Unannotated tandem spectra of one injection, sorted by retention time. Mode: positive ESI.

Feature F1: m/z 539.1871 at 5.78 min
top (50-100%) | 539.1902
mid (5-20%) | 172.1028	183.1319	188.0668	197.1174	235.1988	311.1701	333.2515	334.1173	393.2535	399.2235	440.6741	450.2404	533.1914

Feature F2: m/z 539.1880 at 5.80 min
top (50-100%) | 539.1885
high (20-50%) | 537.3465
mid (5-20%) | 99.0416	189.1196	226.1253	241.0774	247.0945	296.2921	317.1811	334.9839	368.1781	404.1964	501.3135	508.0331

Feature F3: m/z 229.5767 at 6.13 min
top (50-100%) | 105.0339
high (20-50%) | 105.0175	160.9916	163.0766	192.9735	200.0642	215.0285
mid (5-20%) | 104.9971	196.9945	197.0141	209.0672	209.1421

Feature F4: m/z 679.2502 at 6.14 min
top (50-100%) | 365.1381
high (20-50%) | 337.1085	366.1448
mid (5-20%) | 335.2162	336.2321	337.1822	338.1047	339.1231	341.2587	415.7086	445.1169	467.3191	493.2851	675.3148

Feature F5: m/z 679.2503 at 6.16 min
top (50-100%) | 337.1037	365.1348
high (20-50%) | 338.1191	366.1423
mid (5-20%) | 171.1220	173.0998	177.0046	319.2314	360.2017	375.2511	397.2606	605.3155	661.4054	661.9778

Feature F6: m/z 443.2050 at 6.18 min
top (50-100%) | 443.2062
mid (5-20%) | 101.0690	125.0951	142.9408	151.0723	191.1079	261.1349	321.1879	323.2577	327.1794	363.3136	364.3371	381.2723	440.7121

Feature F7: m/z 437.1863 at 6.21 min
top (50-100%) | 341.2679	437.1907
high (20-50%) | 235.0921	257.1373	274.1068	303.8092	325.8768	331.2364	339.6993	349.2202	357.2247	375.2336	406.3380	428.0616

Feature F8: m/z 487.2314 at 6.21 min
top (50-100%) | 487.2323
mid (5-20%) | 83.0843	123.1162	125.0795	189.0433	227.1301	269.1769	299.0827	319.2030	360.1829	407.1132	424.0455	425.1453	463.0199

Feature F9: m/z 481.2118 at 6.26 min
top (50-100%) | 481.2137
high (20-50%) | 109.0993	225.1523	241.1502	261.1767	279.8839	328.1565	393.2422	401.2455	419.2720	462.2704
mid (5-20%) | 258.0260	269.1883	309.0979

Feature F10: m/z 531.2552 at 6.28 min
top (50-100%) | 531.2575
mid (5-20%) | 109.0972	177.0522	218.0388	231.1211	251.0739	265.1308	412.3082	445.2218	453.7504	461.9360	483.3484	514.3826	529.3439

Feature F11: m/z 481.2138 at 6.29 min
top (50-100%) | 481.2145
high (20-50%) | 243.1609	419.2620
mid (5-20%) | 106.0732	121.0762	165.0573	167.1130	239.1275	242.1488	279.1245	291.1117	309.6755	323.2575	417.2651

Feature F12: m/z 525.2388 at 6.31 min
top (50-100%) | 525.2446
high (20-50%) | 445.2857
mid (5-20%) | 234.0762	249.1541	254.1190	257.1119	331.2149	375.2407	385.3134	411.3434	419.2717	469.3926	522.3132	523.3287

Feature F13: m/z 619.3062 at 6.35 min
top (50-100%) | 619.3090
mid (5-20%) | 243.1158	249.0676	397.6928	499.3612	500.3562	509.2955	533.2739	539.3592	597.0139	601.0448	617.3660
low (0-5%) | 193.1221	251.1305

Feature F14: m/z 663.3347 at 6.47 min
top (50-100%) | 663.3374
high (20-50%) | 543.3882
mid (5-20%) | 190.0957	207.0359	245.1294	265.1109	344.2060	365.1464	411.2938	447.3246	473.3300	544.3867	562.3916	661.0186

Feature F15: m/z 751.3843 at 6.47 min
top (50-100%) | 751.3868
mid (5-20%) | 263.0171	387.2419	427.3028	479.3410	540.9626	585.2432	599.8976	631.4363	632.4254	650.4368	651.4225	683.3380	749.3978

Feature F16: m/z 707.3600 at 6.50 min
top (50-100%) | 707.3622
high (20-50%) | 587.4116
mid (5-20%) | 89.0625	162.1381	179.1756	213.1177	319.2240	494.1121	569.2775	603.4152	605.4520	619.2898	627.4650	693.9264

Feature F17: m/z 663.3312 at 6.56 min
top (50-100%) | 365.1539	663.3356
high (20-50%) | 136.0634	155.1526	251.0797	305.1324	324.2279	357.9593	499.3622	500.1769	512.5856	529.6556	541.7733	543.3813

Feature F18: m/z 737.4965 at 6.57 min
top (50-100%) | 737.5003
mid (5-20%) | 111.0821	166.1001	191.1270	238.9919	271.1438	305.1641	371.0806	381.0441	436.1790	511.2255	549.3420	585.2534	663.1818

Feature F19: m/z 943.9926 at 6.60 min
top (50-100%) | 943.9902
high (20-50%) | 321.2162	337.1199	471.4435	839.7462	848.8193	858.9857	941.5640
mid (5-20%) | 385.1877	756.9906	793.1812	799.5372	855.7902	883.3725

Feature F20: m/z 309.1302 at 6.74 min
top (50-100%) | 309.1348
mid (5-20%) | 121.0960	123.1183	128.0547	132.9962	142.9979	157.0190	217.0461	233.8936	249.0177	254.8686	259.2460	295.3198

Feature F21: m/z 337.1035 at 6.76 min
top (50-100%) | 337.1051
high (20-50%) | 215.1113	229.0611	229.1154	293.2088	335.1945	335.2216
mid (5-20%) | 246.0819	279.1813

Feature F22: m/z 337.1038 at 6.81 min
top (50-100%) | 337.1066
mid (5-20%) | 85.1005	140.9645	170.9919	196.9807	217.0346	224.0345	233.0722	235.0526	253.0376	271.1967	315.1883	322.8319	329.8869

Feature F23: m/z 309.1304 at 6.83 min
top (50-100%) | 309.1312
high (20-50%) | 160.9917	276.8768
mid (5-20%) | 136.1102	212.2003	218.8426	232.0608	252.0786	270.8426	287.1568	307.1507	307.3322

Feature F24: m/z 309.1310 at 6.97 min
top (50-100%) | 309.1313
mid (5-20%) | 127.1482	180.8833	185.1101	235.0432	245.1330	261.0319	267.1744	272.8947	274.8193	285.1455	303.1708	307.2658
low (0-5%) | 231.1636

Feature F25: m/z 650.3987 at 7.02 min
top (50-100%) | 650.4022
high (20-50%) | 255.2321	647.9166
mid (5-20%) | 103.0738	147.0990	243.1132	256.2330	343.1945	420.3048	475.3861	479.6509	545.3256	648.1945	648.4235

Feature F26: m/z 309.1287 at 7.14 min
top (50-100%) | 309.1324
mid (5-20%) | 107.0849	165.1241	172.0771	188.0700	197.0507	220.8951	221.1349	241.1060	256.8152	276.8804	290.1447

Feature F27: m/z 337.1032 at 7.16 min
top (50-100%) | 337.1048
mid (5-20%) | 162.9710	198.9896	314.3752	321.3198	335.1776

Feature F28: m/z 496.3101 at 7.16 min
top (50-100%) | 255.2295	496.3140
high (20-50%) | 103.0784	255.2024	302.9453	413.3263	414.3290	493.3072
mid (5-20%) | 123.1192	256.2361	297.2497	323.1251	461.8205	494.2940

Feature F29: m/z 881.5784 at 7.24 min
top (50-100%) | 881.5862
mid (5-20%) | 103.0816	255.2374	277.0920	325.2765	332.8846	345.1790	367.2469	500.3695	633.2244	702.9635	736.4645	853.5200	877.6498

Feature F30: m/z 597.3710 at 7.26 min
top (50-100%) | 597.3720
high (20-50%) | 281.2473
mid (5-20%) | 97.1030	147.1057	191.1242	211.2553	219.2106	282.2538	291.1964	301.1418	309.2828	394.2136	479.3239	578.1494

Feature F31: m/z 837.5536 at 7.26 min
top (50-100%) | 837.5558
mid (5-20%) | 177.1130	301.1660	358.0727	407.2090	427.2249	462.6935	609.3571	616.7103	621.6906	767.4197	799.6380	818.9108	835.6187

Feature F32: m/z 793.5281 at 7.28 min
top (50-100%) | 793.5284
mid (5-20%) | 105.0807	140.0719	147.0991	177.0256	186.0839	244.1361	255.2264	256.2374	308.8174	477.2598	510.6945	566.3308	772.5594

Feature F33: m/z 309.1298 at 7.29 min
top (50-100%) | 309.1322
high (20-50%) | 263.2371
mid (5-20%) | 121.0872	153.0565	288.0785	291.0267	291.8698	292.8300

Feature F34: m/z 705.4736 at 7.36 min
top (50-100%) | 705.4778
mid (5-20%) | 136.1191	147.0868	255.2408	264.7639	295.2689	397.3152	447.6825	500.3506	570.8267	635.0886	649.2794	660.5269	699.4446

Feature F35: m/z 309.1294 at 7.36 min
top (50-100%) | 309.1318
high (20-50%) | 111.0819	248.9008	273.8489	273.8753	293.2079
mid (5-20%) | 91.0520	113.9995	198.1052	258.8672	292.8364

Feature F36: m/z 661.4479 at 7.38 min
top (50-100%) | 661.4523
high (20-50%) | 579.3334
mid (5-20%) | 133.0835	175.1310	207.0306	225.1176	256.2386	401.1559	450.8831	456.0313	462.2572	536.2264	567.4331	580.3596

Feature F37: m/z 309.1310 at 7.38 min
top (50-100%) | 309.1301
mid (5-20%) | 127.1122	245.2265	268.1257	272.8585	307.1889	307.2622

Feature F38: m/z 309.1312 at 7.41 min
top (50-100%) | 309.1309
high (20-50%) | 147.1139	162.9205	307.2523
mid (5-20%) | 230.8673	251.1312

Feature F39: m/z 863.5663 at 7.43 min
top (50-100%) | 863.5690
mid (5-20%) | 402.2538	766.5402
low (0-5%) | 218.0331	243.1261	281.2514	361.1777	450.1648	477.2908	649.2965	720.5977	757.6436	859.6091	860.6633

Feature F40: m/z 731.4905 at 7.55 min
top (50-100%) | 133.0832	239.1585	299.3032	322.8426	361.2647	613.3926	614.9620	633.4521	665.4084	707.0567	711.4375	714.5642	725.4438
high (20-50%) | 559.5087

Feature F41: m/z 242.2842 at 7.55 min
top (50-100%) | 242.2823
high (20-50%) | 220.1466

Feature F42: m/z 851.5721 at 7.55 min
top (50-100%) | 851.5809
high (20-50%) | 271.2590	360.9317	808.0045
mid (5-20%) | 350.1326	416.7002	456.7166	599.4602	610.3433	641.8837	765.9819	766.9854	779.5582	843.4041

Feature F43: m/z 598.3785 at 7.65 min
top (50-100%) | 283.2610	598.3793
high (20-50%) | 117.0840	178.1106	217.1217	284.2676	442.2757	596.4039
mid (5-20%) | 103.0752	133.0854	184.1002	371.2332	504.7208	595.9292

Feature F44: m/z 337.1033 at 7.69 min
top (50-100%) | 337.1048
mid (5-20%) | 114.9545	211.0791	269.0041	319.2247

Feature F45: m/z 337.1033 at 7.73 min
top (50-100%) | 337.1062
high (20-50%) | 301.1250
mid (5-20%) | 275.2388	333.1246

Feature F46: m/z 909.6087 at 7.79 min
top (50-100%) | 909.6217
mid (5-20%) | 209.0206	251.0576	283.2597	337.0937	463.3657	553.3719	578.3930	776.5873	794.6105	822.6696	841.8523	882.4951	906.6808

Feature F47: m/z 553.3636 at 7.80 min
top (50-100%) | 553.3653
mid (5-20%) | 83.0824	97.1030	113.1252	135.0849	147.9794	241.1485	254.1374	261.1280	384.7418	413.2389	471.9781	528.4741	542.3578

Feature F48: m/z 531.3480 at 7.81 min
top (50-100%) | 531.3509
mid (5-20%) | 80.9506	83.0842	89.0583	109.0991	111.1135	133.0839	177.1120	207.2137	246.0532	249.2687	520.8610	528.8496	529.3943

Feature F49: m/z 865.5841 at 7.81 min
top (50-100%) | 865.5877
mid (5-20%) | 235.1344	283.1510	283.2623	285.2695	421.0359
low (0-5%) | 284.2747	407.2209	461.0114	482.3806	575.3036	749.8127	845.5029	861.5255

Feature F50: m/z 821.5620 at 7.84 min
top (50-100%) | 821.5598
mid (5-20%) | 315.1772	404.6574	588.3604	661.3575
low (0-5%) | 194.9982	284.2616	284.8125	285.2732	285.8183	565.2982	671.5316	757.6537	818.6277

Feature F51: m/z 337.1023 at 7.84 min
top (50-100%) | 337.1072
high (20-50%) | 179.0771	193.1172	319.2490	335.2905
mid (5-20%) | 332.8409

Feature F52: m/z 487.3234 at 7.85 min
top (50-100%) | 487.3253
high (20-50%) | 97.1013	133.0929	133.1089	195.1209	210.1111	294.2158	351.1936	351.7034	446.2820	463.2474	476.3170	481.2627	485.2643

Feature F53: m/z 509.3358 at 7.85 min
top (50-100%) | 509.3401
high (20-50%) | 113.0556	133.0880	273.8400	366.1300	373.2135	427.3478	428.3421
mid (5-20%) | 243.1232	265.2544	288.1466	309.2717	313.0459	507.3436

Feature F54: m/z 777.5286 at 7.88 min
top (50-100%) | 777.5298
mid (5-20%) | 182.8893	215.1955	284.2748	285.2763	648.6814	693.9786	702.6776	710.8625	748.1670
low (0-5%) | 303.8330	635.7468	654.8077	741.6176

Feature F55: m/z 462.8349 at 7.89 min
top (50-100%) | 83.0878	109.1012	111.1114	146.9203	177.1103	182.0150	394.2175	419.2404	452.8383	462.8305
high (20-50%) | 125.1328	311.2788	349.1898	425.2513

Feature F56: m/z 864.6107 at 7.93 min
top (50-100%) | 864.6100
high (20-50%) | 118.0949	337.1054	358.7856	478.4572	515.2050	611.3322	615.4208	792.1778	795.4714	828.5767	829.6204	844.4332	862.7488

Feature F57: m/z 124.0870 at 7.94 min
top (50-100%) | 124.0871
mid (5-20%) | 112.8840

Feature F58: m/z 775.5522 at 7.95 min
top (50-100%) | 775.5554
mid (5-20%) | 109.1033	457.2225	715.5056
low (0-5%) | 366.8078	371.3030	416.1631	435.2228	441.3891	532.3730	621.3730	704.5795	705.3832	771.5925

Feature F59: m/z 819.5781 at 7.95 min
top (50-100%) | 819.5779
high (20-50%) | 816.9460
mid (5-20%) | 177.1077	402.7926	464.0654	478.2346	620.9709	706.7326	735.5400	786.6434	815.5577	816.0839	816.5476	816.9916

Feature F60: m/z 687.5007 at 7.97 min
top (50-100%) | 687.5008
mid (5-20%) | 270.2131	607.3986	629.3157	637.6561
low (0-5%) | 175.0939	283.2481	283.2541	284.2613	311.2893	378.2965	684.4319	685.3336	685.5421

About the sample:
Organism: Homo sapiens
Instrument: maXis
Time: Week 5
Method: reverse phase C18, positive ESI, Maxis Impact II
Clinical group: healthy
Material: skin swab, chest
Project: Lululemon clothes study
Tags: clothes, beauty
Repository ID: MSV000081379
